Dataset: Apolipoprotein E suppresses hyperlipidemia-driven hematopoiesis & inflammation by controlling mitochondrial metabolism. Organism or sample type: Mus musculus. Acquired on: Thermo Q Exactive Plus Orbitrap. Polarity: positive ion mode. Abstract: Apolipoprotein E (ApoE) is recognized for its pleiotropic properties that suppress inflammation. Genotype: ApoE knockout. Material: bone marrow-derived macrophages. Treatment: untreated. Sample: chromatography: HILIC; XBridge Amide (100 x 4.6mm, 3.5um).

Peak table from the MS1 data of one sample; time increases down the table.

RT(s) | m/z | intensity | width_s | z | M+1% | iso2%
556 | 203.9776 | 2.4e5 | 13 | - | - | -
556 | 551.3317 | 2.2e5 | 23 | - | - | -
558 | 104.9859 | 5.0e5 | 26 | - | - | -
558 | 217.0058 | 4.4e5 | 21 | - | - | -
558 | 337.0608 | 2.8e5 | 8 | - | - | -
560 | 654.9685 | 9.8e5 | 38 | - | - | -
560 | 172.9797 | 4.9e5 | 44 | - | - | -
560 | 381.0122 | 2.8e5 | 15 | - | - | -
560 | 664.9965 | 2.3e5 | 21 | - | - | -
560 | 190.0025 | 2.2e5 | 11 | - | - | -
560 | 160.0344 | 1.8e5 | 10 | - | - | -
560 | 132.0032 | 1.6e5 | 10 | - | - | -
560 | 258.0694 | 1.6e5 | 16 | - | - | -
560 | 62.4863 | 1.5e5 | 10 | - | - | -
561 | 105.0384 | 7.3e5 | 23 | - | - | -
561 | 336.9854 | 6.0e5 | 44 | - | - | -
561 | 119.0580 | 3.7e5 | 44 | - | - | -
561 | 104.9779 | 2.0e5 | 13 | - | - | -
561 | 244.0524 | 1.9e5 | 31 | - | - | -
563 | 147.0159 | 4.0e5 | 130 | - | - | -
563 | 105.0311 | 3.7e5 | 23 | - | - | -
563 | 310.0253 | 2.4e5 | 24 | - | - | -
563 | 64.0087 | 2.1e5 | 23 | - | - | -
563 | 185.8097 | 2.0e5 | 13 | - | - | -
563 | 64.0296 | 1.5e5 | 26 | - | - | -
563 | 104.9637 | 1.3e5 | 24 | - | - | -
564 | 269.0179 | 1.0e6 | 80 | - | - | -
564 | 708.9910 | 6.6e5 | 8 | - | - | -
564 | 187.0882 | 4.6e5 | 49 | - | - | -
564 | 269.1569 | 3.8e5 | 11 | - | - | -
564 | 90.9766 | 3.7e5 | 23 | - | - | -
564 | 738.9683 | 3.6e5 | 16 | - | - | -
564 | 84.6675 | 2.1e5 | 21 | - | - | -
564 | 463.0151 | 2.0e5 | 28 | - | - | -
566 | 67.2485 | 8.5e5 | 91 | - | - | -
566 | 410.9567 | 7.4e5 | 39 | - | - | -
566 | 84.5550 | 5.3e5 | 72 | - | - | -
566 | 492.9601 | 5.1e5 | 39 | - | - | -
566 | 108.2497 | 3.5e5 | 126 | - | - | -
566 | 500.9915 | 3.1e5 | 67 | - | - | -
566 | 128.7505 | 2.5e5 | 122 | - | - | -
568 | 433.0352 | 1.1e6 | 126 | - | - | -
568 | 736.9708 | 8.0e5 | 31 | - | - | -
568 | 186.9788 | 6.0e5 | 62 | - | - | -
568 | 146.0248 | 5.8e5 | 31 | - | - | -
568 | 597.0598 | 5.3e5 | 117 | - | - | -
568 | 574.9626 | 5.0e5 | 33 | - | - | -
568 | 268.9704 | 4.9e5 | 20 | - | - | -
568 | 679.0713 | 4.3e5 | 20 | - | - | -
568 | 596.9604 | 3.4e5 | 15 | - | - | -
568 | 66.4450 | 2.5e5 | 121 | - | - | -
568 | 351.2409 | 1.9e5 | 16 | - | - | -
569 | 105.0459 | 7.7e5 | 39 | - | - | -
569 | 186.9661 | 5.6e5 | 24 | - | - | -
569 | 78.0314 | 5.1e5 | 127 | - | - | -
569 | 268.9482 | 5.1e5 | 18 | - | - | -
569 | 64.0100 | 4.7e5 | 16 | - | - | -
569 | 104.9799 | 4.5e5 | 23 | - | - | -
569 | 64.0345 | 4.1e5 | 18 | - | - | -
569 | 269.1595 | 3.9e5 | 49 | - | - | -
569 | 872.4937 | 3.7e5 | 21 | - | - | -
569 | 350.9258 | 2.2e5 | 15 | - | - | -
571 | 84.5565 | 9.8e5 | 122 | - | - | -
571 | 75.4438 | 8.7e5 | 122 | - | - | -
571 | 818.9728 | 5.8e5 | 52 | - | - | -
571 | 206.0399 | 4.9e5 | 57 | - | - | -
571 | 582.9941 | 3.5e5 | 42 | - | - | -
571 | 63.9977 | 3.3e5 | 24 | - | - | -
571 | 186.9408 | 1.9e5 | 24 | - | - | -
571 | 149.2511 | 1.6e5 | 47 | - | - | -
573 | 803.0192 | 9.8e5 | 52 | - | - | -
573 | 187.0148 | 3.6e5 | 31 | - | - | -
573 | 269.0305 | 3.1e5 | 24 | - | - | -
573 | 667.9880 | 3.0e5 | 16 | - | - | -
573 | 626.9865 | 2.9e5 | 28 | - | - | -
573 | 656.9654 | 2.8e5 | 52 | - | - | -
573 | 474.0059 | 1.9e5 | 18 | - | - | -
573 | 573.9691 | 1.7e5 | 10 | - | - | -
574 | 105.0547 | 1.7e5 | 16 | - | - | -
576 | 146.0139 | 5.5e5 | 20 | - | - | -
576 | 64.0218 | 4.1e5 | 13 | - | - | -
577 | 721.0168 | 6.6e5 | 23 | - | - | -
577 | 272.0063 | 4.6e5 | 93 | - | - | -
579 | 884.5204 | 1.0e6 | 29 | - | - | -
579 | 433.0285 | 8.2e5 | 11 | - | - | -
579 | 639.0145 | 6.3e5 | 24 | - | - | -
579 | 87.7490 | 4.8e5 | 126 | - | - | -
579 | 600.0180 | 4.5e5 | 33 | - | - | -
579 | 93.6663 | 3.5e5 | 122 | - | - | -
579 | 104.9538 | 2.9e5 | 24 | - | - | -
579 | 251.0328 | 2.4e5 | 18 | - | - | -
579 | 409.9632 | 2.3e5 | 29 | - | - | -
579 | 75.5563 | 2.3e5 | 108 | - | - | -
579 | 75.5553 | 2.0e5 | 93 | - | - | -
581 | 317.9966 | 8.8e5 | 13 | - | - | -
581 | 667.4870 | 5.9e5 | 20 | - | - | -
581 | 229.1408 | 4.7e5 | 126 | - | - | -
581 | 418.9889 | 4.6e5 | 31 | - | - | -
581 | 482.0031 | 4.1e5 | 13 | - | - | -
581 | 104.9801 | 3.9e5 | 47 | - | - | -
581 | 762.5172 | 3.7e5 | 10 | - | - | -
581 | 64.0231 | 3.0e5 | 16 | - | - | -
581 | 646.0073 | 2.7e5 | 8 | - | - | -
581 | 171.1490 | 2.5e5 | 26 | - | - | -
581 | 803.5185 | 2.5e5 | 21 | - | - | -
581 | 544.9845 | 1.9e5 | 13 | - | - | -
582 | 350.9835 | 1.1e6 | 11 | - | - | -
582 | 153.9909 | 1.1e6 | 15 | - | - | -
582 | 110.0270 | 3.7e5 | 15 | - | - | -
582 | 728.0019 | 3.6e5 | 18 | - | - | -
582 | 596.9603 | 3.5e5 | 13 | - | - | -
582 | 105.0315 | 3.2e5 | 23 | - | - | -
582 | 64.0345 | 3.2e5 | 62 | - | - | -
582 | 186.9766 | 3.2e5 | 33 | - | - | -
582 | 228.9832 | 2.4e5 | 34 | - | - | -
582 | 64.0023 | 1.5e5 | 23 | - | - | -
582 | 64.0264 | 1.4e5 | 18 | - | - | -
584 | 186.9707 | 2.5e5 | 15 | - | - | -
586 | 235.9941 | 9.8e5 | 15 | - | - | -
586 | 399.9999 | 5.1e5 | 15 | - | - | -
586 | 652.5246 | 4.3e5 | 11 | - | - | -
586 | 810.0067 | 4.2e5 | 18 | - | - | -
586 | 693.5242 | 4.1e5 | 13 | - | - | -
586 | 564.0057 | 3.8e5 | 11 | - | - | -
586 | 531.9851 | 3.2e5 | 36 | - | - | -
586 | 122.9644 | 2.5e5 | 33 | - | - | -
587 | 872.0433 | 1.0e6 | 13 | - | - | -
587 | 310.0567 | 5.6e5 | 10 | - | - | -
587 | 816.5287 | 4.2e5 | 15 | - | - | -
587 | 368.9730 | 4.0e5 | 39 | - | - | -
587 | 858.0314 | 1.9e5 | 7 | - | - | -
589 | 694.9856 | 1.0e6 | 47 | - | - | -
589 | 266.0973 | 9.3e5 | 13 | - | - | -
589 | 776.9884 | 8.4e5 | 39 | - | - | -
589 | 332.0386 | 7.2e5 | 10 | - | - | -
589 | 775.5267 | 5.2e5 | 15 | 2 | 61 | -
589 | 734.5265 | 4.6e5 | 11 | - | - | -
589 | 414.0412 | 4.3e5 | 7 | - | - | -
589 | 63.9972 | 3.2e5 | 24 | - | - | -
589 | 496.0450 | 3.2e5 | 7 | - | - | -
589 | 310.0251 | 3.1e5 | 20 | - | - | -
589 | 104.9529 | 3.0e5 | 54 | - | - | -
589 | 186.9009 | 3.0e5 | 26 | - | - | -
589 | 313.9989 | 2.9e5 | 10 | - | - | -
590 | 175.0452 | 6.9e5 | 10 | - | - | -
590 | 258.0436 | 6.7e5 | 15 | - | - | -
590 | 857.5289 | 4.3e5 | 15 | - | - | -
590 | 149.9927 | 3.4e5 | 10 | - | - | -
590 | 72.0808 | 2.5e5 | 10 | - | - | -
590 | 660.0487 | 1.6e5 | 7 | - | - | -
592 | 170.0325 | 8.1e5 | 13 | - | - | -
592 | 504.0532 | 4.1e5 | 10 | - | - | -
592 | 586.0543 | 3.2e5 | 8 | - | - | -
592 | 185.8098 | 1.8e5 | 11 | - | - | -
594 | 136.0482 | 7.4e5 | 11 | - | - | -
594 | 340.0463 | 6.7e5 | 15 | - | - | -
594 | 769.5021 | 5.1e5 | 10 | - | - | -
594 | 269.0484 | 4.4e5 | 44 | - | - | -
594 | 422.0497 | 3.8e5 | 16 | - | - | -
594 | 64.0216 | 3.5e5 | 31 | - | - | -
594 | 105.0048 | 3.4e5 | 15 | - | - | -
594 | 186.9735 | 3.3e5 | 59 | - | - | -
594 | 203.9729 | 3.0e5 | 65 | - | - | -
594 | 409.9635 | 1.5e5 | 10 | - | - | -
595 | 120.0655 | 6.6e5 | 13 | - | - | -
595 | 820.0519 | 4.5e5 | 15 | - | - | -
595 | 204.9675 | 4.5e5 | 31 | - | - | -
595 | 532.9796 | 1.8e5 | 15 | - | - | -
597 | 574.0443 | 1.1e6 | 11 | - | - | -
597 | 351.0189 | 1.1e6 | 20 | - | - | -
597 | 286.9702 | 7.4e5 | 44 | - | - | -
597 | 269.0262 | 4.6e5 | 54 | - | - | -
597 | 433.0439 | 4.2e5 | 73 | - | - | -
597 | 392.0275 | 3.8e5 | 88 | - | - | -
599 | 656.0466 | 8.2e5 | 13 | - | - | -
599 | 738.0498 | 6.8e5 | 11 | - | - | -
599 | 749.4890 | 5.7e5 | 47 | - | - | -
600 | 285.9759 | 8.2e5 | 37 | - | - | -
600 | 187.0099 | 5.7e5 | 15 | - | - | -
600 | 626.4855 | 4.8e5 | 41 | - | - | -
600 | 769.0010 | 4.5e5 | 15 | - | - | -
600 | 81.9878 | 4.4e5 | 39 | - | - | -
600 | 851.0032 | 3.3e5 | 20 | - | - | -
600 | 207.1593 | 2.3e5 | 16 | - | - | -
600 | 381.0124 | 1.9e5 | 21 | - | - | -
600 | 409.1617 | 1.9e5 | 11 | - | - | -
600 | 573.9689 | 1.8e5 | 10 | - | - | -
602 | 229.0251 | 8.7e5 | 129 | - | - | -
602 | 858.9899 | 6.6e5 | 46 | - | - | -
602 | 268.8395 | 3.5e5 | 59 | - | - | -
602 | 664.9966 | 1.8e5 | 11 | - | - | -
602 | 101.0710 | 1.6e5 | 8 | - | - | -
604 | 146.0246 | 5.1e5 | 39 | - | - | -
604 | 450.9771 | 3.3e5 | 33 | - | - | -
604 | 177.0135 | 2.8e5 | 7 | - | - | -
604 | 727.9987 | 2.6e5 | 18 | - | - | -
604 | 190.0025 | 1.9e5 | 23 | - | - | -
604 | 746.9973 | 1.9e5 | 13 | - | - | -
604 | 105.0545 | 1.9e5 | 20 | - | - | -
604 | 105.0151 | 1.7e5 | 28 | - | - | -
